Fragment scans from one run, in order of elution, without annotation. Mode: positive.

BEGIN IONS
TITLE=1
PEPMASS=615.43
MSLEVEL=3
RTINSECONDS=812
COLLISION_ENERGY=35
244.200 9
309.380 5
312.195 12
358.178 12
369.297 40
375.297 69
448.304 7
466.274 75
482.468 16
484.409 100
500.324 46
504.356 10
526.370 16
539.441 48
543.478 14
549.422 32
567.410 33
579.254 6
580.545 7
587.338 5
597.283 64
598.241 19
END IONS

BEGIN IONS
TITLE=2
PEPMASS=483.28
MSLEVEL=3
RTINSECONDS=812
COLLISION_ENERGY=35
162.923 1
208.119 10
222.110 2
226.208 4
241.282 3
243.247 5
306.409 4
319.283 1
350.390 4
351.273 6
368.260 23
369.215 5
403.491 3
421.345 2
422.383 1
431.433 1
448.276 6
465.404 82
466.444 100
END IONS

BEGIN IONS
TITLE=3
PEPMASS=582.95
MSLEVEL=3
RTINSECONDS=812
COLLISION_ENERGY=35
355.237 20
365.556 48
454.307 35
459.981 12
501.290 15
507.164 37
519.469 38
520.461 23
526.477 25
535.206 18
539.821 13
540.576 15
543.727 11
544.657 11
545.348 40
549.980 63
562.516 17
567.625 47
568.329 22
571.291 100
572.040 16
573.580 98
END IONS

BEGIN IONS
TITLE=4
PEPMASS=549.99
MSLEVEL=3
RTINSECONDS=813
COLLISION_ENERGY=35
359.898 9
365.291 28
388.028 17
429.485 18
437.902 21
450.528 36
469.140 11
479.871 9
486.425 15
487.484 15
493.130 33
501.514 26
502.263 19
505.518 22
511.880 38
512.990 11
519.352 17
522.297 15
526.508 21
534.706 12
538.125 100
540.587 31
END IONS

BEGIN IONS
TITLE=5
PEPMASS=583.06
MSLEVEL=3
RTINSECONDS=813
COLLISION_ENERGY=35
355.170 8
365.519 9
507.026 20
519.524 21
520.482 8
526.446 19
534.720 7
535.572 10
538.725 18
539.719 7
540.385 11
544.694 29
545.821 8
550.035 39
550.891 10
562.006 8
565.035 6
567.837 16
568.779 6
570.780 13
571.402 100
573.684 76
END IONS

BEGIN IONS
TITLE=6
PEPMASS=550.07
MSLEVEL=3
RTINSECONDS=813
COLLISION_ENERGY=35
226.081 9
248.950 10
355.259 7
365.936 10
382.294 8
388.891 8
418.230 17
429.869 7
437.263 10
444.773 7
446.964 12
459.478 15
468.820 10
478.089 6
493.411 47
501.201 12
519.503 51
521.401 9
523.518 7
528.854 21
538.230 100
540.926 30
END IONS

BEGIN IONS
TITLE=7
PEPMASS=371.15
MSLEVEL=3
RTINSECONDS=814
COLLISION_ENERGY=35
129.976 12
147.028 100
225.051 8
325.144 1
353.154 41
354.242 13
END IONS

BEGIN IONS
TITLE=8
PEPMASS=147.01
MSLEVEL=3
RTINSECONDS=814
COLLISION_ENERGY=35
101.099 2
130.006 100
END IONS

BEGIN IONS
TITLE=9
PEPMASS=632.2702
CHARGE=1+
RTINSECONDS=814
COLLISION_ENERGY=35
247.011 4
264.112 10
351.235 3
369.332 19
375.312 2
392.161 8
448.394 2
465.268 28
466.389 16
483.281 41
484.418 4
500.163 2
501.323 10
538.324 4
539.420 12
549.331 3
567.416 4
596.760 7
597.450 18
598.363 2
614.503 39
615.375 100
END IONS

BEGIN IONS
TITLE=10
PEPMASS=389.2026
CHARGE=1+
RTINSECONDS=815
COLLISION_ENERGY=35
130.022 2
147.024 13
353.275 3
371.158 100
END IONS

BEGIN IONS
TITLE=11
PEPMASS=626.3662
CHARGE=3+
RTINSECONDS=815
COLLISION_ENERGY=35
365.435 1
519.457 3
543.993 2
550.055 20
561.982 1
573.738 8
577.512 8
583.052 100
584.103 2
585.352 4
590.746 2
611.642 2
614.649 3
615.367 3
647.032 6
647.686 6
680.128 3
759.656 3
824.045 6
824.880 8
873.856 4
874.687 2
END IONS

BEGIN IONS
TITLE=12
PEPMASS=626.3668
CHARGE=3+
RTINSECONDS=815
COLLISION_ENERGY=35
429.528 1
519.500 2
544.041 2
549.946 22
561.947 1
573.661 9
577.111 11
582.951 100
583.701 2
585.338 3
587.526 1
614.693 4
638.203 1
647.220 14
680.117 3
759.524 2
760.247 2
815.427 1
817.848 1
824.293 14
873.814 5
1866.849 5
END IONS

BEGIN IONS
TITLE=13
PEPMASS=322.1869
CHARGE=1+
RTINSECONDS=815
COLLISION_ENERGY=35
111.933 1
114.967 2
119.838 1
139.919 3
157.047 10
158.010 5
175.125 24
190.162 16
259.226 1
262.195 9
263.131 14
276.164 2
287.286 10
288.186 3
293.219 3
304.290 31
305.219 100
313.254 2
313.923 1
END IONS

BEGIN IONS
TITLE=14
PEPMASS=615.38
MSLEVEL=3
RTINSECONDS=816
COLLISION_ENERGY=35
351.284 7
358.211 6
369.181 16
375.253 58
421.110 5
441.382 5
448.256 9
466.341 61
482.434 14
484.310 49
500.364 14
514.463 8
522.340 5
528.287 6
532.391 6
539.342 29
543.396 13
549.437 29
567.385 47
580.289 8
597.399 100
598.338 10
END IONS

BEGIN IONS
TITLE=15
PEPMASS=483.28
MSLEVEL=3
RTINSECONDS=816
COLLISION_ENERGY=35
208.168 7
226.108 5
241.125 1
243.147 7
272.876 2
333.253 2
350.094 6
351.287 4
368.109 17
369.121 6
371.081 2
379.307 3
381.990 2
394.427 1
397.034 1
404.473 1
405.937 1
438.634 3
447.477 2
448.271 9
465.342 78
466.312 100
END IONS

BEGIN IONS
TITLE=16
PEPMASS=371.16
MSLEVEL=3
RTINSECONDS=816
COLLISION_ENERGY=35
130.017 16
146.947 100
225.074 9
353.205 52
354.135 9
END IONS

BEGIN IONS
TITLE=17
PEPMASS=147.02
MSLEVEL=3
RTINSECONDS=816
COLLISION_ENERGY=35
130.014 100
END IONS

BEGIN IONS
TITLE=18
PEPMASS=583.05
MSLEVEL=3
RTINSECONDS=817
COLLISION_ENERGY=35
355.380 7
454.275 13
464.277 8
501.384 6
506.982 18
507.926 6
519.456 22
520.559 11
526.254 30
539.060 15
540.104 20
543.879 9
544.630 15
545.393 10
549.922 45
561.973 15
565.031 11
568.048 25
569.347 7
571.268 100
573.632 93
576.794 8
END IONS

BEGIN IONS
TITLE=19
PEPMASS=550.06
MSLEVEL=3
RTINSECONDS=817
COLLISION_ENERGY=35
197.899 9
347.914 8
355.149 6
365.427 13
437.383 6
471.774 8
475.626 10
491.594 16
493.321 23
501.287 12
506.399 17
507.073 9
507.738 10
511.617 8
512.336 8
519.599 7
520.516 6
524.630 10
529.529 11
538.260 100
538.951 28
540.548 38
END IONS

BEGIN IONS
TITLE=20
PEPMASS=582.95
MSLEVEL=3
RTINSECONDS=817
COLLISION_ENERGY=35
226.261 8
355.348 7
365.379 25
454.301 7
456.374 5
497.896 17
501.175 7
506.994 13
519.514 31
520.452 17
521.499 6
526.185 40
534.123 8
539.061 6
539.903 27
544.961 12
549.992 63
562.130 11
563.532 7
567.637 23
571.270 100
573.663 82
END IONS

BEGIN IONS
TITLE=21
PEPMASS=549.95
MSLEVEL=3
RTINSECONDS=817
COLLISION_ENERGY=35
226.038 7
254.336 10
407.315 13
444.581 8
460.388 11
474.366 17
477.433 11
493.238 33
496.229 13
497.064 18
498.119 17
499.948 26
501.419 38
506.494 16
511.720 37
512.508 37
519.470 24
520.698 38
534.883 54
538.003 78
539.127 21
540.836 100
END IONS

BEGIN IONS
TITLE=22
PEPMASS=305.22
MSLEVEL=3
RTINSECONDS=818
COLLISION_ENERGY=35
112.009 3
114.983 3
140.044 5
158.090 16
190.018 21
201.166 3
216.155 1
242.205 5
244.255 3
246.297 1
259.198 18
260.156 2
262.244 100
270.283 1
288.187 47
END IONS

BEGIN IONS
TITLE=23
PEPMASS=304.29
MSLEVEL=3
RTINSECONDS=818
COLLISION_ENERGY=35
111.964 4
114.943 2
129.043 1
158.027 17
165.884 3
190.117 3
199.005 1
201.233 4
244.169 22
245.116 62
259.254 18
262.198 100
270.248 5
276.163 11
285.809 6
287.170 71
288.215 52
END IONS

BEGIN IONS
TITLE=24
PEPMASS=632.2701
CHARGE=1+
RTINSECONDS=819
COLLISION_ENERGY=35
247.151 3
264.153 9
351.250 4
369.302 18
375.190 2
392.220 9
448.344 2
465.328 24
466.371 13
483.334 37
484.425 6
500.414 2
501.378 9
528.174 2
538.419 4
539.443 10
549.392 3
567.396 3
596.369 3
597.386 25
614.325 25
615.403 100
END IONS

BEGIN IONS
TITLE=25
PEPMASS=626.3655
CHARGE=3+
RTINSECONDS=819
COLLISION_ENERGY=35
434.267 1
506.857 2
519.506 2
544.222 3
549.965 19
562.068 2
568.157 2
573.583 10
577.169 11
582.980 100
583.597 2
585.311 3
614.809 5
647.218 12
680.354 2
759.848 4
824.341 15
865.265 1
873.525 3
874.180 3
END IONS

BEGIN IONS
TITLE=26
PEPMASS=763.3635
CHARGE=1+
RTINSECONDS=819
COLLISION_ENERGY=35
242.187 2
260.279 3
261.143 2
278.107 3
358.105 7
370.363 2
406.306 5
450.237 3
468.371 4
485.529 2
486.384 5
519.439 25
578.388 5
579.388 1
596.505 27
599.145 2
614.495 24
634.509 3
727.252 2
728.335 3
745.390 100
746.409 6
END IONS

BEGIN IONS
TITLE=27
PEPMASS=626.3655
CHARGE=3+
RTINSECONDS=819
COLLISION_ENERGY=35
507.076 1
519.436 1
544.246 4
550.106 15
568.126 1
573.759 7
577.026 4
577.752 5
583.061 100
583.997 1
585.417 2
614.948 6
647.202 12
648.050 2
679.953 1
759.854 5
760.850 1
815.793 1
824.383 14
825.248 3
873.546 2
874.377 3
END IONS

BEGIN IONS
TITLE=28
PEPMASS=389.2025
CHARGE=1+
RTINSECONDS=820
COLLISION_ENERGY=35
130.051 3
147.038 13
353.296 3
354.146 1
371.155 100
379.458 1
END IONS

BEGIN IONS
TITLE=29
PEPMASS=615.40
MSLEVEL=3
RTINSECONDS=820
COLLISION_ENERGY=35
340.466 6
369.169 36
375.261 100
386.201 7
424.461 6
438.434 6
466.318 66
482.378 8
484.293 97
500.300 54
514.231 9
521.327 13
522.389 6
526.259 12
528.196 6
539.478 29
543.238 8
549.509 16
567.349 54
580.484 14
597.328 87
598.394 36
END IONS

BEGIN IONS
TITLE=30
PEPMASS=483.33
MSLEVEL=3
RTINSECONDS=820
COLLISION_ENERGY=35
226.036 1
309.234 1
350.475 11
351.370 5
368.294 30
369.388 15
382.318 3
403.808 1
404.459 3
420.375 5
430.496 2
438.462 1
448.257 7
455.660 1
456.551 2
465.240 52
466.326 100
END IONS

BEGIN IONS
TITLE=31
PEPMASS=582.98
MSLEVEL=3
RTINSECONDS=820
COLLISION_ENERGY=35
355.716 6
365.539 8
454.351 6
483.658 6
489.131 9
502.055 9
507.061 9
519.461 17
520.556 10
526.241 12
534.331 8
539.687 23
540.427 5
544.453 12
545.127 14
549.913 54
557.274 7
562.425 5
568.141 21
571.252 100
573.552 55
574.222 10
END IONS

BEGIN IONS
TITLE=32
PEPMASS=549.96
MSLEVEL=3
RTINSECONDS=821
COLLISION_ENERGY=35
217.412 8
365.441 6
409.478 7
429.946 5
437.512 4
450.520 10
459.725 12
464.391 14
477.958 15
487.232 7
492.999 11
502.537 4
511.581 19
519.380 25
522.443 9
529.484 10
532.855 13
534.892 9
538.062 100
538.773 11
540.580 53
544.078 12
END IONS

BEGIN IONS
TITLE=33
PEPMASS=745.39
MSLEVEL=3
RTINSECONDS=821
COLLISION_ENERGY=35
241.995 4
260.170 3
261.089 7
278.136 6
352.261 4
370.372 8
388.433 3
406.344 14
450.166 14
468.177 23
484.195 5
501.808 5
519.439 26
555.225 2
561.470 3
578.373 79
579.411 9
596.409 100
614.644 5
651.313 3
727.342 25
728.373 31
END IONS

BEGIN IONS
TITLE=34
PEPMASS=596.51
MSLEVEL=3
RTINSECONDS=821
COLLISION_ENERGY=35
205.067 11
222.154 8
227.275 3
241.969 1
245.205 11
257.088 3
290.351 3
312.234 3
352.240 10
353.226 10
370.456 22
397.562 2
431.439 2
450.093 5
467.638 4
468.307 2
561.207 16
568.324 4
578.403 86
579.367 100
579.982 4
END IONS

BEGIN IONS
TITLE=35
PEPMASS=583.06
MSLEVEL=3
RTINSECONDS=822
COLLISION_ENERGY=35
355.199 12
382.286 10
454.349 18
458.899 8
502.384 10
507.172 33
519.484 31
520.421 18
526.230 17
526.841 9
531.052 13
536.000 10
539.553 18
544.146 18
545.082 20
549.972 51
550.678 17
553.428 9
567.929 55
571.169 100
571.968 18
573.584 93
END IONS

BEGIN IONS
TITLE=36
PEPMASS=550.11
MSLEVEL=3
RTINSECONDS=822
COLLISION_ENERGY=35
226.101 8
364.187 9
365.492 9
381.106 8
459.612 14
474.776 10
490.131 8
493.666 18
500.689 36
501.691 10
507.316 30
512.023 14
516.982 11
519.349 18
529.188 17
530.453 8
532.734 30
535.311 19
538.487 100
539.575 18
540.855 16
543.782 11
END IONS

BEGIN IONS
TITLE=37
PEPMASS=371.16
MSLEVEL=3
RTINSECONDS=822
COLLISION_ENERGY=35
130.099 19
146.925 100
224.827 2
325.434 2
353.304 37
354.201 12
END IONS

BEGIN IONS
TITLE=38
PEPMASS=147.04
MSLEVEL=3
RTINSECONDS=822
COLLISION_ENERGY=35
76.661 2
130.015 100
END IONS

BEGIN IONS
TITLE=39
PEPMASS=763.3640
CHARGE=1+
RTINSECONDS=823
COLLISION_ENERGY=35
242.265 2
260.144 2
278.160 3
358.140 6
370.302 2
406.288 6
450.365 3
468.250 4
485.396 2
486.271 5
519.435 20
578.374 3
596.436 23
599.536 3
614.419 20
616.245 2
648.353 2
698.647 2
727.397 2
728.393 3
745.424 100
746.517 6
END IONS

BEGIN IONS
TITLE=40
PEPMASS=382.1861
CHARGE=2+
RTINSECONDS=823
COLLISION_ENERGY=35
149.946 2
253.135 1
260.272 1
278.106 8
312.144 5
326.093 4
340.016 23
349.244 1
364.095 8
364.705 5
373.195 100
373.873 5
389.300 10
406.274 25
468.318 5
470.438 1
519.438 3
535.467 3
578.401 2
596.410 14
616.386 2
END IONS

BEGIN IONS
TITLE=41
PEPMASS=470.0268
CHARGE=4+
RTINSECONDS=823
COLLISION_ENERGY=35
412.641 8
430.466 6
437.381 25
438.073 2
439.080 1
458.595 1
506.872 3
549.886 62
573.780 1
577.030 2
582.935 100
583.652 2
587.555 2
END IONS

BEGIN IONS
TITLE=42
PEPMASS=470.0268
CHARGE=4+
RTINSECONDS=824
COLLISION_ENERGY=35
412.781 10
430.568 8
433.203 1
437.413 28
438.453 2
549.997 58
577.224 2
583.059 100
584.265 1
END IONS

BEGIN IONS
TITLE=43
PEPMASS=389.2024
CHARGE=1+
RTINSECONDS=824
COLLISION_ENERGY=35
129.918 1
146.975 4
148.106 3
197.094 1
215.078 13
243.019 100
259.072 1
276.994 3
353.182 1
371.192 22
372.225 23
END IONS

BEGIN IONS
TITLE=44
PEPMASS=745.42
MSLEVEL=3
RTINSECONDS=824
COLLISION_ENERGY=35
239.159 2
242.220 7
260.223 8
261.194 3
278.069 8
370.438 4
406.154 15
416.554 2
450.278 16
468.229 21
485.457 3
519.340 31
561.227 3
578.459 54
579.430 9
596.453 100
597.322 3
599.351 3
692.283 4
709.832 3
727.370 16
728.470 18
END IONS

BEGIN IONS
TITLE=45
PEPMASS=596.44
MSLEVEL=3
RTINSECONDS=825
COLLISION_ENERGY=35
205.169 4
222.156 11
224.155 1
239.906 2
257.241 1
285.199 2
335.254 1
352.296 10
353.432 1
357.350 1
370.509 13
450.331 9
467.449 1
468.348 7
509.250 1
510.432 2
523.878 4
525.392 1
550.968 3
561.534 9
578.439 70
579.466 100
END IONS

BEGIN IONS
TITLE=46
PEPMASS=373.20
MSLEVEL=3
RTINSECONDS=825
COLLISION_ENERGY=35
128.768 1
150.075 10
200.712 1
251.880 1
257.304 2
260.316 7
261.109 4
278.160 34
294.427 3
312.168 31
317.633 3
326.044 32
326.688 1
327.745 2
330.327 1
334.701 2
340.073 100
349.304 2
355.714 10
359.406 2
364.212 24
364.854 7
END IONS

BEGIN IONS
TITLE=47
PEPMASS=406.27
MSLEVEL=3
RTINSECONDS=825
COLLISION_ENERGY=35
129.090 2
167.044 2
213.100 2
222.064 3
239.392 13
240.273 12
243.069 7
257.122 13
258.167 1
260.183 98
261.201 66
278.154 100
325.243 2
352.240 2
370.172 1
371.399 8
388.480 11
389.364 12
END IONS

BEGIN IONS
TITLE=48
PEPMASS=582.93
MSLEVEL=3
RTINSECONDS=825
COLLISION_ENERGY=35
254.179 6
365.365 12
454.292 7
493.570 9
498.024 5
501.584 15
506.824 19
519.385 26
520.382 14
526.361 20
539.686 38
540.619 6
544.124 19
545.013 27
545.726 10
547.589 7
549.915 49
561.683 11
565.503 11
567.764 49
571.286 100
573.646 75
END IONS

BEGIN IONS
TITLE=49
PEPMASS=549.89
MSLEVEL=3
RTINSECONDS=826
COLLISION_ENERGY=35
365.328 14
419.985 7
437.432 10
450.625 7
474.010 9
486.801 11
487.714 12
493.323 21
494.076 6
497.995 11
500.700 12
506.548 23
512.152 13
512.950 8
517.819 8
519.423 16
528.336 6
529.516 8
534.955 27
536.222 7
538.197 100
540.643 33
END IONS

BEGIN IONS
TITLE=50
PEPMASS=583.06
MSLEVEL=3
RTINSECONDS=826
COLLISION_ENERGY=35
351.345 6
365.388 16
483.762 6
501.064 8
506.973 10
519.417 32
520.437 10
526.260 30
531.206 9
533.963 6
535.909 9
539.893 20
544.223 33
545.215 12
549.955 61
562.087 14
563.446 7
565.271 8
567.477 24
568.155 15
571.374 100
573.670 61
END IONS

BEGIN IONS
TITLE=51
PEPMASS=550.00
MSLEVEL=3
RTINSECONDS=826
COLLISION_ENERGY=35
226.188 8
254.314 7
487.473 28
489.064 11
493.365 25
497.810 16
500.877 20
502.635 9
506.123 15
507.272 18
512.168 36
513.263 12
519.487 21
528.749 23
529.942 12
532.272 27
535.145 12
538.243 100
538.915 21
540.442 49
541.048 16
543.849 9
END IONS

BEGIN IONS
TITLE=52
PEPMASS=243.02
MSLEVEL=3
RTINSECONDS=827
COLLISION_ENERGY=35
85.973 3
215.088 100
225.336 2
226.118 7
END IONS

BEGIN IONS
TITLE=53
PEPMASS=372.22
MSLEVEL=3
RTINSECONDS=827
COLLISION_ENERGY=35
129.854 9
131.087 6
146.985 80
148.058 35
153.629 5
195.979 1
197.220 5
215.034 2
225.157 29
226.047 8
241.268 5
243.061 64
256.221 5
259.113 5
261.136 4
278.174 6
326.161 4
327.114 8
337.512 1
344.140 17
354.235 100
355.237 39
END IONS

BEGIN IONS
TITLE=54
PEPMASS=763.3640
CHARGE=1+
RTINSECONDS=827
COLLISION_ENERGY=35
260.112 4
278.016 4
358.254 4
406.334 5
450.355 2
468.359 3
485.391 5
486.273 5
519.302 23
578.458 5
579.370 3
596.402 24
597.511 2
599.450 3
614.427 23
616.356 4
634.425 4
648.413 4
727.697 3
728.409 3
745.387 100
746.338 10
END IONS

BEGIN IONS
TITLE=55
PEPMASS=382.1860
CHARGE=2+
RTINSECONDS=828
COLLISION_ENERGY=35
150.070 2
201.157 2
229.162 2
260.239 2
278.132 9
312.145 6
326.158 5
339.521 2
340.161 22
349.388 1
364.047 9
364.715 6
373.199 100
374.020 2
389.313 7
406.225 26
468.209 6
519.511 2
535.431 7
578.444 2
596.405 14
616.410 2
END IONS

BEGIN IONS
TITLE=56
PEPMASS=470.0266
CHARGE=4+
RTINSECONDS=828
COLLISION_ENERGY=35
412.722 9
426.006 1
430.482 7
437.404 34
438.742 1
458.848 1
461.565 1
506.915 2
549.924 65
576.882 1
582.945 100
583.834 1
587.862 1
END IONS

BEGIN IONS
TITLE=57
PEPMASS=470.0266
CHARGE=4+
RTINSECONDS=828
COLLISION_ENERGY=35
412.685 6
430.444 7
437.475 27
438.412 1
506.584 1
507.249 1
544.373 1
550.024 60
577.086 3
583.057 100
584.062 1
END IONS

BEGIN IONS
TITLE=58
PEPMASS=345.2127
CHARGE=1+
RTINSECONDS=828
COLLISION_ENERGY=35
132.949 18
185.128 12
213.068 100
246.148 2
327.135 2
328.123 2
END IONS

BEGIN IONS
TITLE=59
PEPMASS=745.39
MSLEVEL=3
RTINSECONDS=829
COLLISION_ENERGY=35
242.325 5
260.197 14
261.204 3
278.021 11
370.474 4
399.407 2
406.229 8
450.264 3
468.403 22
501.336 4
519.444 28
561.515 5
578.388 79
579.345 8
581.207 3
596.396 100
614.453 4
617.172 5
647.507 3
710.141 3
727.460 23
728.412 41
END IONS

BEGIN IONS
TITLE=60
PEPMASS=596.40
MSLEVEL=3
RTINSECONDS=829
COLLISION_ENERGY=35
194.062 1
205.159 11
207.444 2
222.104 6
223.312 3
240.381 2
267.348 4
276.332 1
330.602 3
335.393 5
339.189 4
352.364 17
358.037 2
370.481 15
450.308 12
451.348 2
467.126 1
468.379 1
516.238 2
561.537 5
578.561 100
579.474 86
END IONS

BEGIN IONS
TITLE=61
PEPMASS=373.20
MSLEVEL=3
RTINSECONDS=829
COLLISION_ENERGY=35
129.030 3
150.074 2
227.125 2
240.137 1
260.176 3
261.046 6
278.163 47
282.824 2
312.098 35
317.883 10
321.569 4
326.155 31
326.827 5
340.079 100
341.695 3
349.499 4
350.302 4
355.510 13
356.145 6
364.264 18
364.902 8
365.951 2
END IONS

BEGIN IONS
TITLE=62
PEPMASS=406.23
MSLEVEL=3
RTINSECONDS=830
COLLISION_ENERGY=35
129.143 3
150.117 2
211.788 2
213.134 3
214.897 2
222.184 4
239.231 16
240.117 16
242.984 6
257.141 17
260.123 79
261.160 58
278.137 100
342.630 2
389.269 23
END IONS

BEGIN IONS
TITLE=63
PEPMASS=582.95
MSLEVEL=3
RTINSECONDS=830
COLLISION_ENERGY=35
351.465 9
445.281 7
454.315 11
489.135 11
501.711 11
519.399 27
520.441 14
526.348 28
534.508 8
539.350 31
540.309 24
541.261 8
544.042 19
544.891 20
545.948 9
549.972 62
562.020 26
563.021 8
565.601 11
567.930 29
571.330 78
573.586 100
END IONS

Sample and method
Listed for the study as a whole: food metagenome, blank sample
MS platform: LTQ-FT (Thermo Fisher Scientific)
Sample: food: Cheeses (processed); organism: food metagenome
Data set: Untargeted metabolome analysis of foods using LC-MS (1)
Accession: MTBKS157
